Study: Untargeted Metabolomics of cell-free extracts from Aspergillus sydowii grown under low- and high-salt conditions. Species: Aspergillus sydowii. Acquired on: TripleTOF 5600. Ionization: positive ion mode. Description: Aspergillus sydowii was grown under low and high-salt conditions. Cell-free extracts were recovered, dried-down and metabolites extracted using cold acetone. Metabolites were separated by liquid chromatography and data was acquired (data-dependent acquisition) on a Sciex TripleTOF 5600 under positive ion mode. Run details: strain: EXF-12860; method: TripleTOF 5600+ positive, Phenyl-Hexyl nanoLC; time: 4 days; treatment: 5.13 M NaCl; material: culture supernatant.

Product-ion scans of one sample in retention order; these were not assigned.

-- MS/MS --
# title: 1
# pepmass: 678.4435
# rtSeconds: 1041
         M/Z Relative (%)
=========================
    155.1053            6
    157.1209            5
    195.1363            9
    211.1326           11
    267.0854            5
    293.2098           11
    294.2140            4
    295.2254            4
    311.2196            5
    350.2239            4
    351.2060           12
    369.1948          100
    370.1983           14

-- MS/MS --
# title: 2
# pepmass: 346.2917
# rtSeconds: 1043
         M/Z Relative (%)
=========================
    155.1055            8
    157.1211           11
    163.1099            4
    171.1030            3
    193.1213           16
    195.1370            3
    211.1314           90
    229.1426            3
    256.2609            8
    275.2003            9
    293.2087          100
    311.2187           50
    318.3005            5
    346.2920           27

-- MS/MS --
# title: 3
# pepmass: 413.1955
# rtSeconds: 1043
         M/Z Relative (%)
=========================
    111.0437            8
    133.0632           33
    143.0938            5
    147.0761            7
    198.0382            5
    211.0633           28
    223.1391            5
    249.0874            6
    250.1462            7
    250.1587            9
    251.1368           27
    257.0415            5
    267.0898          100
    267.1355           37
    306.2303            5
    351.2031           14
    367.1804           84
    377.1440            4
    377.2577           10
    395.1915            4
    395.2479            9
    413.1932           14

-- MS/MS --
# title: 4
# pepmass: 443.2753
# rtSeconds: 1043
         M/Z Relative (%)
=========================
     74.0606            8
    100.0771            2
    156.1378            2
    156.1497            3
    266.0595            7
    267.0495            9
    267.0652            9
    274.1659           11
    282.0591            4
    343.1239            1
    351.1970            6
    367.1596            3
    379.1577            1
    385.1702            1
    396.2626            7
    396.2800           13
    443.2752          100

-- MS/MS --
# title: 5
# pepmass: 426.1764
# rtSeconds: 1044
         M/Z Relative (%)
=========================
    132.0986            4
    156.9794            6
    170.9951            9
    185.0129            7
    201.0392            4
    227.0336            4
    250.2121            4
    252.0477            5
    267.0526          100
    277.2230            3
    280.0567            3
    285.0652           33
    309.0726            5
    349.1400            8
    362.1562           25
    362.2805            5
    362.3028            6
    367.1328           11
    380.1640           10
    385.1552           28
    408.2292            3
    408.3030            8

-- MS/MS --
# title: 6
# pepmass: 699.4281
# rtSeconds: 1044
         M/Z Relative (%)
=========================
    369.1940          100
    370.1966           10
    371.2025           14
    699.4293           35

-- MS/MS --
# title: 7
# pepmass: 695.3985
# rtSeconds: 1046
         M/Z Relative (%)
=========================
    249.0789           12
    267.0902          100
    367.1779           60
    595.2982            6
    595.3229            9
    695.3994           79

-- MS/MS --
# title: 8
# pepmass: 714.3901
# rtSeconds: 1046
         M/Z Relative (%)
=========================
    227.0379           22
    245.0490            6
    266.0567            6
    267.0519           46
    268.0428            8
    268.0570           20
    283.0659           12
    284.0662           13
    285.0616           29
    286.0656           12
    286.0832            6
    332.1316           11
    349.1442           24
    350.1466           10
    366.1522            9
    367.1543           30
    368.1563           21
    384.1677           12
    385.1615          100
    386.1684           47
    443.1610            5
    714.3818           11

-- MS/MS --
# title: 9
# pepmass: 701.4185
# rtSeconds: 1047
         M/Z Relative (%)
=========================
    253.0976           15
    255.0957           25
    273.0582            4
    273.1066           30
    293.2240            3
    353.1885           29
    355.1890            7
    369.1846            6
    371.2129            4
    373.1943           29
    427.1986            5
    445.2124          100
    463.2418            7
    465.1694            4
    527.2944            4
    545.3026            6

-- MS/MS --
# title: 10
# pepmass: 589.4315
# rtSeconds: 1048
         M/Z Relative (%)
=========================
    157.1235            4
    171.0967            5
    183.1717           27
    193.1209           20
    211.1322          100
    243.1922            8
    275.2040            4
    293.2107           85
    311.2211           17
    311.2371            5
    351.1978            4

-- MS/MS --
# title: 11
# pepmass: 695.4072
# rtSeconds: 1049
         M/Z Relative (%)
=========================
    211.0642           22
    229.0777            5
    249.0689            4
    249.0841            8
    267.0900           99
    282.0531            3
    349.1552            4
    367.1787          100
    385.1869            5
    539.2988            4
    595.2980           10
    677.3755            4
    695.3983           76

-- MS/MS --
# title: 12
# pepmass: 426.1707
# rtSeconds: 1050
         M/Z Relative (%)
=========================
    170.9942            5
    185.0100            3
    201.0391            3
    211.0634            4
    229.0349           26
    247.0465            4
    261.1876            4
    267.0515           57
    268.0985            4
    285.0595           16
    295.2214            3
    337.2573            5
    355.2627           59
    362.1531           23
    362.3058            6
    367.1526           20
    368.1808            3
    373.2732          100
    380.1634           17
    385.1487           29
    408.1578            4
    408.3033            4

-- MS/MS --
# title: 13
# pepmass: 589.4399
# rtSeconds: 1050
         M/Z Relative (%)
=========================
    109.0973            3
    139.1059            7
    147.1218            4
    151.1088            6
    155.1149            7
    157.1191           28
    163.1068            5
    165.1347            6
    171.1008            5
    183.1742           44
    193.1225           20
    193.1340            5
    211.1323           79
    243.1943           14
    265.2144            7
    273.1171            6
    275.1985            8
    293.2088          100
    295.2314           12
    311.2180           49
    360.2134            6
    367.1793            6

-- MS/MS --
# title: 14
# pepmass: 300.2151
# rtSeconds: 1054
         M/Z Relative (%)
=========================
    145.0479            6
    159.0726           10
    169.0127           24
    183.9178           16
    185.0375           27
    189.1244           49
    193.1417           22
    212.0471           12
    212.1806           12
    251.9859           13
    254.1041          100
    254.2421            6
    265.2157           13
    268.0165            9
    282.0315           36
    282.1938           18
    282.2222           40
    282.2420           20
    282.2673            9
    284.0449           78
    284.0605           20
    300.2195           31

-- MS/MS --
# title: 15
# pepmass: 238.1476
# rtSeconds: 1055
         M/Z Relative (%)
=========================
     59.0347            2
     72.9407            3
    123.1230            2
    124.1093           25
    136.0506           26
    136.0701           13
    176.9825           10
    180.0995            4
    191.1399           34
    192.0102            4
    192.1226            3
    196.1362            4
    210.1451            7
    218.1428           37
    218.1555            9
    220.1583           42
    238.1505          100

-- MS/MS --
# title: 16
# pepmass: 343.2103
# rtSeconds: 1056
         M/Z Relative (%)
=========================
    139.0750            3
    151.1476            4
    193.1610            3
    195.1374           91
    237.1569            4
    240.2319           68
    253.1999            9
    255.1583          100
    271.2070            4
    325.2133            5
    325.2519            5

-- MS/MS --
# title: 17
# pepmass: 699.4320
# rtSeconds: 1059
         M/Z Relative (%)
=========================
    351.1829           16
    369.1943          100
    681.4177            5
    699.4295           17

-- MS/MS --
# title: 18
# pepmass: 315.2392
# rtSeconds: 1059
         M/Z Relative (%)
=========================
    169.1241            4
    277.2162            9
    279.2193           29
    295.2273           11
    297.2333          100

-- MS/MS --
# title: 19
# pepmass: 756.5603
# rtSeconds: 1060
         M/Z Relative (%)
=========================
    195.1381            7
    213.1475            3
    277.2139           13
    295.2257          100
    313.2380           56
    355.2616           22
    373.2730           17

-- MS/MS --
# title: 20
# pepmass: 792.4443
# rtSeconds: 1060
         M/Z Relative (%)
=========================
    254.0588           15
    266.0594           22
    284.0655            9
    310.0874           13
    348.1406           12
    366.1491          100
    367.1546           48
    384.1655           41
    408.1728           13
    409.1846           10
    426.1825           44
    427.1920            9
    444.1935           61
    445.2050           12
    462.2045           39
    656.3273           10
    665.3218            8
    674.3508           10
    738.4109            8
    756.4296           36
    774.4343           67
    792.4380            8

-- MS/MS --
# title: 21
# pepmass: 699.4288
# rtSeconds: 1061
         M/Z Relative (%)
=========================
    351.1827           17
    369.1928          100
    681.4232            4
    699.4275           14

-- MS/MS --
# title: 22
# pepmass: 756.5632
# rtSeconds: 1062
         M/Z Relative (%)
=========================
    277.2165           13
    295.2255          100
    313.2348           61
    355.2620           19
    373.2693           15
    426.3190            4

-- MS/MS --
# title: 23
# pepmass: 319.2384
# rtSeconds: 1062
         M/Z Relative (%)
=========================
    123.1142            5
    135.0831            2
    149.1358            5
    165.0896           24
    173.0184            4
    191.1059            8
    205.1186           10
    209.1240            7
    209.1393           10
    211.1473            2
    245.1496            5
    256.2592            2
    257.2647            3
    259.2360            2
    277.2082            3
    288.2553            6
    301.2099           12
    301.2541           14
    302.2656           11
    302.2828            4
    304.3097            2
    319.2380          100

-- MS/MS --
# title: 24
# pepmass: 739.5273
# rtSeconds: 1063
         M/Z Relative (%)
=========================
    149.1325            4
    155.1072           17
    195.1375           30
    213.1428            7
    277.2150           13
    293.2152            4
    295.2279           11
    337.2638            5
    355.2614          100
    369.1693            4
    373.2728           25
    409.1876            3
    409.2447            3

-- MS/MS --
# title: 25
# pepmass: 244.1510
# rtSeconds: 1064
         M/Z Relative (%)
=========================
     85.0678            7
     86.0989           21
    132.1038           18
    170.1561            5
    198.1503          100

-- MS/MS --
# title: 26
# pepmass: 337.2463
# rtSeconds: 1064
         M/Z Relative (%)
=========================
    209.1314           17
    227.1438           17
    241.1592            2
    243.1721            2
    255.1740            2
    263.1892            3
    293.2174            3
    295.1994            4
    309.2690            2
    319.2432           52
    337.2490          100

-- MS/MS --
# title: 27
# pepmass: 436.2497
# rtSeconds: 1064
         M/Z Relative (%)
=========================
    221.1569            4
    354.2633            4
    355.2621          100
    356.2631           33
    409.1815           47
    410.1743            4
    418.2557           11
    427.1783           13
    427.1963           32

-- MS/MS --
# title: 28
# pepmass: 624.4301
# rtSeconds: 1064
         M/Z Relative (%)
=========================
    245.1644            7
    337.2440           10
    355.2674          100
    356.2612           15
    369.1946           10
    373.2609            4
    373.2787            7
    377.2427           19
    413.2531            9
    413.2760            5
    430.2366            9
    431.2639            8
    624.4235            9

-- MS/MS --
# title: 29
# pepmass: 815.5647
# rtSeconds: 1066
         M/Z Relative (%)
=========================
    335.2419            4
    337.2526            7
    353.2458           13
    355.2613          100
    371.2574           48
    373.2724           41

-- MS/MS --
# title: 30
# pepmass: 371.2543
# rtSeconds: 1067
         M/Z Relative (%)
=========================
     73.0481            3
    243.1721            2
    250.9698            2
    266.9975           32
    281.0452            2
    285.0102            2
    304.2836            2
    317.2217            2
    335.2395            9
    353.2433           21
    355.0675           49
    371.2557          100

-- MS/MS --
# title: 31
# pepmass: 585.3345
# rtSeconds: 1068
         M/Z Relative (%)
=========================
    123.1155            3
    159.0668            2
    202.1091            3
    216.1223           39
    242.1358            2
    298.1993            3
    324.2162            5
    371.2162           33
    397.2246            1
    416.2365            1
    538.3267            3
    585.3354          100

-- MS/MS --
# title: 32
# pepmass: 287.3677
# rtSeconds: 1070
         M/Z Relative (%)
=========================
     85.0666            9
    111.1168           16
    113.0955           11
    133.0593           29
    189.0231           33
    199.1609           18
    217.1038            4
    233.1847           16
    241.0982            4
    251.1956           34
    269.2701          100
    278.0787           13

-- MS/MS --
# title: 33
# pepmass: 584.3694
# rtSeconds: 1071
         M/Z Relative (%)
=========================
    111.1110            1
    123.1162            1
    151.1485            1
    159.0630            3
    169.1576           18
    202.1041            1
    202.1237            1
    216.1232           26
    244.2622            2
    271.2841            2
    296.2752           12
    297.2799           13
    298.1863            2
    345.2222            1
    355.2579            1
    369.1973            1
    370.2621           18
    416.2221            9
    416.2507            2
    584.3739          100

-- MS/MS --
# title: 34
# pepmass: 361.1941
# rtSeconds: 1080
         M/Z Relative (%)
=========================
    202.0764            7
    217.1382            7
    241.2001            7
    259.0840            8
    271.2895           10
    273.1123           10
    279.2269           12
    302.2541           19
    304.2367            8
    315.0506            8
    315.1307           11
    315.1508           18
    315.2034            8
    320.0108           11
    325.0211            6
    325.2285           11
    333.1817           11
    342.8945            7
    343.1644            7
    343.2076           11
    343.2264           24
    361.1906          100

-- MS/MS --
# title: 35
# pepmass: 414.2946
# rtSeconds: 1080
         M/Z Relative (%)
=========================
     76.0350            1
    149.1354            2
    158.0835            4
    161.1281            1
    175.1417            3
    177.1317            3
    201.1658            7
    203.1363            2
    215.1771            6
    224.1670            1
    229.1884            1
    252.1549            3
    257.1856            1
    266.1601            2
    297.2564            5
    304.1851            2
    321.2530           12
    332.2308            1
    339.2693           17
    396.2362            1
    396.3415            2
    414.2959          100

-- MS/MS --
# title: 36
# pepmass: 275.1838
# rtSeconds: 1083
         M/Z Relative (%)
=========================
    113.0584          100
    121.1004            6
    133.0971           18
    147.1068            3
    158.9712           10
    159.1108            7
    160.9805           10
    186.9943           32
    188.0086            7
    188.9800           11
    188.9955           11
    200.9660           11
    215.0364           11
    221.1587           19
    228.9974            4
    229.0162           18
    234.0194           16
    257.0273            4
    257.1931           12

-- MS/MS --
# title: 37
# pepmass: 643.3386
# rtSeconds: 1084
         M/Z Relative (%)
=========================
    123.1162            2
    159.0607            3
    176.0929            3
    216.1227           46
    242.1519            3
    270.2626            2
    298.2041            3
    332.3147           10
    332.3283            3
    342.2027            3
    382.2386            4
    429.2209           51
    429.2663            3
    455.2596            4
    474.2406            6
    596.3203            9
    643.3387          100

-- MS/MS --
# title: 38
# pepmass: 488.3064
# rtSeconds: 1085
         M/Z Relative (%)
=========================
    120.0556           33
    123.1143            3
    169.1643            8
    202.1275            2
    202.1433            4
    204.9746            2
    270.2780            9
    270.2894            1
    272.1896            1
    275.1514            1
    296.0668            2
    314.3053            1
    320.1544            1
    332.3144           14
    406.1333            3
    470.2577            7
    470.2849            3
    488.3127          100

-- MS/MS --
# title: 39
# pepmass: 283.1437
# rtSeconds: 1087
         M/Z Relative (%)
=========================
    119.0470           18
    123.1257            5
    137.0652           10
    153.0915            5
    194.9422            9
    199.0523           88
    201.0718           45
    213.0652            4
    219.1729           16
    237.1644           10
    237.1964           11
    247.1527            8
    247.1615            6
    247.2440           10
    255.0442            7
    255.1569            7
    261.1366            7
    265.1738           10
    265.2053            5
    265.2187           13
    265.2478           12
    283.1469          100

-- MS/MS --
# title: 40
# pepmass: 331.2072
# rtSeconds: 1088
         M/Z Relative (%)
=========================
     97.0990            5
    113.0616            7
    125.0943           21
    135.0808            5
    143.1046           12
    171.1016          100
    175.0002            5
    189.1092           10
    196.1289           11
    207.1359            6
    252.9845            6
    256.2619           16
    257.2378            5
    273.1266            7
    277.2226           22
    277.2503            7
    295.2182           19
    296.2311            7
    304.2862           62
    313.0336           16
    313.1950           17
    314.1825            7

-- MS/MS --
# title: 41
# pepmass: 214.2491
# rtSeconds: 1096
         M/Z Relative (%)
=========================
     77.0421            1
     84.9613            1
    140.0819            1
    140.9984           20
    158.0250           28
    173.0121            7
    176.0954            2
    185.0811            1
    185.0990            5
    214.2507          100

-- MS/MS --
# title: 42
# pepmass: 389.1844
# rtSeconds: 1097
         M/Z Relative (%)
=========================
     70.0349            4
    105.0698          100
    106.0735           49
    107.0748           19
    119.0449            6
    121.0647           10
    148.0627            4
    207.0273            7
    223.0474            3
    223.0621            9
    223.0763            3
    245.2664            7
    255.1252            7
    271.2926            6
    281.0509           16
    283.1233            8
    353.2482           18
    356.0589           11
    371.1518            7
    371.2224            7
    371.2592            4

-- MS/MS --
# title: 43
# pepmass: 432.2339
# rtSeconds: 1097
         M/Z Relative (%)
=========================
    105.0685           44
    121.0657           17
    129.0499            3
    147.0688            8
    215.1718            4
    232.1110            3
    267.1157            8
    267.1396            7
    321.2527            9
    339.2726           12
    358.2266            4
    387.1586            9
    387.1782           18
    387.1891            8
    414.2990          100

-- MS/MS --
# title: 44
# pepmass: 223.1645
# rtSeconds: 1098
         M/Z Relative (%)
=========================
    121.0286            5
    135.0796            4
    139.0361            9
    149.0223           13
    153.0890            3
    163.1479            6
    177.0515           22
    205.1651            5
    207.0309          100
    223.1666           38

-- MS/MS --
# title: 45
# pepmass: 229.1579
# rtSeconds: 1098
         M/Z Relative (%)
=========================
     89.0625            4
    135.0501            6
    137.9627            6
    141.0941            3
    141.9475            5
    171.0428            5
    176.0892            7
    182.9722            6
    183.0527           26
    185.1034           20
    187.9976            7
    211.1328           14
    211.1606            4
    211.1705           20
    229.1577          100

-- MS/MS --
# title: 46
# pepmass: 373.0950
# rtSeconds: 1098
         M/Z Relative (%)
=========================
     73.0492            5
    266.9991           10
    267.9938            5
    268.9949           42
    283.0506            5
    286.9971            6
    341.0303            3
    355.2623           23
    357.0654          100

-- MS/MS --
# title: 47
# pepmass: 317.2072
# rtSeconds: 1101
         M/Z Relative (%)
=========================
    145.1000            5
    161.1337            3
    197.1310            5
    215.1376            4
    229.1631            4
    243.1321            4
    253.1946           39
    259.0636            3
    271.1627            6
    271.2057           63
    271.2588            7
    299.0743            5
    299.1630          100
    299.1961           80
    317.2078           67

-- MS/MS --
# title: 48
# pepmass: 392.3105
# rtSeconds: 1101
         M/Z Relative (%)
=========================
    211.1536            3
    215.1779            5
    321.2605           16
    339.2655           26
    339.2885            3
    356.2917          100
    374.3110            6

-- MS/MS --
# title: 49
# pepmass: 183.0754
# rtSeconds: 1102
         M/Z Relative (%)
=========================
     98.9820            7
    105.0305           11
    109.0221            3
    123.0433           24
    127.0140            7
    127.0308            4
    137.0584           34
    137.9628            9
    138.9713            6
    141.9357            4
    141.9574           24
    141.9685            4
    153.9611            3
    155.0469           13
    155.0653           11
    165.0296            4
    165.0531           83
    183.0757          100

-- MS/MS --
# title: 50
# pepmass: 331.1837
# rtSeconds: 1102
         M/Z Relative (%)
=========================
     85.1022            3
    113.0972            6
    121.1015            4
    139.1102            3
    149.1310            3
    157.1190            6
    165.1218            4
    169.1245            3
    183.1382            7
    185.1159           10
    211.1296            9
    243.0949            3
    259.2092           10
    277.2147           44
    278.2298            5
    285.1378            3
    285.1824            3
    295.2256           71
    313.1693            6
    313.2292           10
    313.2533            5
    331.1863          100

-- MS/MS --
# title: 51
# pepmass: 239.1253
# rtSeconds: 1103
         M/Z Relative (%)
=========================
    123.0452           13
    137.0609           11
    165.0532          100
    183.0616           43
    193.0441            4
    219.1412            4
    221.1136            9
    221.1538            7

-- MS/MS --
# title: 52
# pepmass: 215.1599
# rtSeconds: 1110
         M/Z Relative (%)
=========================
     57.0756            8
     81.0724            6
     95.0812           10
     97.1059            5
    109.1001           10
    121.0281            6
    127.1108          100
    128.9983            6
    137.1270           15
    137.1344            6
    142.0027           17
    145.0921            6
    151.1467            7
    155.1418           52
    157.0296           37
    159.0295           25
    161.1238            5
    165.1204            5
    172.9987           14
    173.1017           24
    186.1100            7
    197.1540           29

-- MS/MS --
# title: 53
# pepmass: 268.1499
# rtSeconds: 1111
         M/Z Relative (%)
=========================
    136.0591           38
    149.0245            4
    177.0521          100
    177.9794           13
    220.1425           19
    220.1613           10
    222.1632           60
    222.1815            8
    222.1917           22
    227.0312            5
    227.1071           60
    232.1290           15
    233.1384           67
    250.1696           21
    250.1963           10
    251.0618           15
    251.1099           21

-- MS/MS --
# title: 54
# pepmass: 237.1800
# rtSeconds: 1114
         M/Z Relative (%)
=========================
     95.0862            6
    201.1598            4
    209.1938            4
    217.1398           68
    219.1074            6
    219.1568          100
    237.1820           40

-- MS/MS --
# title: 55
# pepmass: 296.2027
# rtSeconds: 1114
         M/Z Relative (%)
=========================
     81.0744            4
    122.1010            3
    136.1154            3
    150.1340            4
    188.1589            6
    189.1649            3
    191.1505            5
    222.1519            3
    222.1909            4
    224.1653            4
    232.2130            4
    242.1937            7
    250.1501            3
    260.2087           18
    278.2162          100

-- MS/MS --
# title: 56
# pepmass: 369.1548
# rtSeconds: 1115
         M/Z Relative (%)
=========================
    165.0220           31
    170.9930           54
    185.0098           66
    199.0251           18
    213.0492           21
    227.0527           27
    238.0900           18
    239.0566           53
    241.0766           71
    255.0873           33
    267.0880           16
    277.2195           16
    281.0589           23
    281.0988           63
    295.1728           30
    305.2213           17
    323.1195           15
    323.1753           37
    323.2368          100
    351.1569           26
    351.1801           55
    351.2383           17

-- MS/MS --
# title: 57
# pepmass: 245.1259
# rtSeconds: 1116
         M/Z Relative (%)
=========================
     90.0557            6
     98.9868            7
    129.0011            8
    140.9866           32
    157.0338          100
    157.0395           33
    157.0927           25
    204.0050           57

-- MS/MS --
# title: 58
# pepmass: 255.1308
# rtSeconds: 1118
         M/Z Relative (%)
=========================
    107.0794           14
    139.1089           26
    147.1206           12
    149.1050           10
    167.1037           62
    171.1100           13
    173.1322            8
    181.0437           11
    185.1141           14
    185.1314           14
    195.1374           36
    197.1611           14
    199.1092           11
    209.1230           56
    209.1395           14
    211.1039           26
    219.1366           12
    219.1955            9
    237.1165          100
    237.1402           42
    237.1786           21
    237.2256            9

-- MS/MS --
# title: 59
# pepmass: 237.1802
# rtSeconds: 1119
         M/Z Relative (%)
=========================
    201.1620            4
    217.1406           75
    219.1557          100
    237.1832           39

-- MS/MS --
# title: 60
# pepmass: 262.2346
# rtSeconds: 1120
         M/Z Relative (%)
=========================
    145.9676            7
    158.9743           60
    160.0188           22
    173.0059            8
    204.0044           59
    204.0276            8
    216.0823           26
    217.1574          100
    219.1340           35
    219.1444           65
    221.1540           88
    221.1712           35
    244.2114           37

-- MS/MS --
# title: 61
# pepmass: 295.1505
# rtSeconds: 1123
         M/Z Relative (%)
=========================
     85.0659            7
     99.0809            5
    135.1163            4
    137.0955            6
    147.1155            3
    149.0243            4
    149.1317            4
    151.1106           10
    159.1155            5
    161.1314            5
    163.1111            6
    165.1251            3
    175.1472            4
    177.1266            4
    179.1441            4
    193.1567            4
    241.1944            9
    249.2204            5
    259.2042           22
    277.1782            4
    277.2148          100
    295.1494            4

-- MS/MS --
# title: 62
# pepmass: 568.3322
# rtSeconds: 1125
         M/Z Relative (%)
=========================
    159.0658            3
    216.1211           63
    242.1367            5
    298.2015           18
    354.2309            2
    568.3364          100

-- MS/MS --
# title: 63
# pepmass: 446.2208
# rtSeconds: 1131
         M/Z Relative (%)
=========================
     60.0561           64
     60.0811            3
     73.0476           15
    119.0845            5
    133.0606            7
    147.0612           19
    147.0744           14
    187.1007           10
    207.0250            9
    208.0274            7
    341.0093           64
    341.0336           11
    342.0069          100
    342.0240           85
    356.0595            6
    428.2435            6
    429.1870           16
    430.0824           40
